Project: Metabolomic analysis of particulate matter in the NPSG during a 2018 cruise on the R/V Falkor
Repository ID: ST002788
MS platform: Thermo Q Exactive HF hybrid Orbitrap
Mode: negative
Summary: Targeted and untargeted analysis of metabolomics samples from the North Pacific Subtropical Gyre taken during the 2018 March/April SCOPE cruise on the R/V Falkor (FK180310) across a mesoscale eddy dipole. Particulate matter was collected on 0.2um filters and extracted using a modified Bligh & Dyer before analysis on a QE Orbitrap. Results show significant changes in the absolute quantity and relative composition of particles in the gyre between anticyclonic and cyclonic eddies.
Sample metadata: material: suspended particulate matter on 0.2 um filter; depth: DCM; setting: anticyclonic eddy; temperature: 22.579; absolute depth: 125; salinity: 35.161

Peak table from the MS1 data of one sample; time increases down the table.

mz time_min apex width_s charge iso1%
213.113 2.01 1.6e5 11 - -
206.075 2.01 1.5e5 8 - -
199.007 2.01 1.4e5 5 - -
111.019 2.01 1.4e5 15 - -
72.008 2.01 1.3e5 10 - -
405.213 2.01 1.3e5 15 - -
283.119 2.01 1.1e5 24 - -
60.869 2.02 5.9e5 6 - -
185.081 2.02 5.4e5 20 - -
291.145 2.02 4.5e5 36 - -
183.102 2.02 2.0e5 25 - -
187.133 2.02 1.4e5 9 - -
154.086 2.02 1.4e5 10 - -
389.182 2.02 1.3e5 21 - -
335.172 2.04 4.5e5 7 - -
173.118 2.04 3.8e5 5 - -
375.203 2.04 2.3e5 19 - -
227.092 2.04 1.8e5 28 - -
189.113 2.04 1.7e5 35 - -
231.123 2.04 1.6e5 14 - -
167.070 2.04 1.3e5 9 - -
199.133 2.04 9.2e4 5 - -
219.087 2.05 7.2e5 70 - -
243.124 2.05 4.9e5 114 - -
261.135 2.05 4.5e5 7 - -
217.108 2.05 4.3e5 9 - -
157.086 2.05 4.3e5 5 - -
201.076 2.05 4.2e5 11 - -
233.103 2.05 4.0e5 26 - -
219.124 2.05 3.6e5 6 - -
60.956 2.05 2.9e5 8 - -
199.097 2.05 2.5e5 29 - -
243.087 2.05 2.4e5 11 - -
180.033 2.05 2.2e5 4 - -
61.009 2.05 2.0e5 41 - -
127.075 2.05 1.7e5 21 - -
301.166 2.05 1.4e5 26 - -
185.045 2.05 1.1e5 5 - -
245.103 2.07 5.5e5 8 - -
201.113 2.07 3.6e5 40 - -
247.119 2.07 3.1e5 6 - -
257.103 2.07 2.6e5 36 - -
113.060 2.07 2.3e5 32 - -
275.150 2.07 2.2e5 102 - -
105.935 2.07 9.6e4 6 - -
231.087 2.08 4.7e5 112 - -
275.114 2.08 3.3e5 101 - -
560.876 2.08 3.2e5 14 - -
83.049 2.08 2.0e5 108 - -
60.974 2.08 1.5e5 5 - -
249.098 2.08 1.3e5 29 - -
129.055 2.10 6.1e5 114 - -
158.007 2.10 9.7e4 10 - -
60.869 2.11 6.5e5 11 - -
143.070 2.11 4.4e5 128 - -
163.076 2.11 1.7e5 9 - -
125.060 2.11 1.6e5 25 - -
74.990 2.11 1.6e5 24 - -
205.159 2.13 1.1e5 7 - -
61.027 2.14 3.1e5 48 - -
227.339 2.14 2.0e5 15 - -
60.974 2.14 1.8e5 12 - -
61.009 2.16 1.6e5 20 - -
134.981 2.16 9.6e4 8 - -
189.113 2.17 1.3e5 5 - -
313.166 2.17 1.2e5 14 - -
134.960 2.19 2.1e5 33 - -
319.140 2.21 1.5e5 43 - -
97.065 2.22 4.3e5 71 - -
345.156 2.22 1.3e5 10 - -
114.935 2.24 5.5e5 5 - -
392.847 2.24 1.5e5 7 - -
172.976 2.24 1.2e5 17 - -
138.019 2.25 1.7e5 11 - -
148.961 2.25 1.6e5 13 - -
159.102 2.25 1.5e5 23 - -
390.848 2.25 1.4e5 11 - -
215.165 2.25 1.3e5 23 - -
206.075 2.25 1.3e5 21 - -
178.839 2.27 2.4e5 9 - -
167.087 2.27 1.3e5 7 - -
158.007 2.27 1.2e5 39 - -
82.029 2.28 3.7e5 15 - -
132.983 2.28 3.5e5 25 - -
118.040 2.28 3.0e5 4 - -
243.160 2.28 2.1e5 14 - -
562.875 2.28 1.6e5 8 - -
137.035 2.28 1.3e5 15 - -
74.024 2.28 1.1e5 14 - -
231.123 2.28 9.4e4 5 - -
121.051 2.30 4.4e5 6 - -
143.070 2.30 3.8e5 84 - -
131.035 2.30 3.7e5 6 - -
105.045 2.30 3.3e5 15 - -
136.051 2.30 3.1e5 8 - -
227.342 2.30 2.3e5 17 - -
186.078 2.30 2.2e5 6 - -
146.071 2.30 1.7e5 21 - -
144.056 2.30 1.3e5 6 - -
209.045 2.31 3.3e5 15 - -
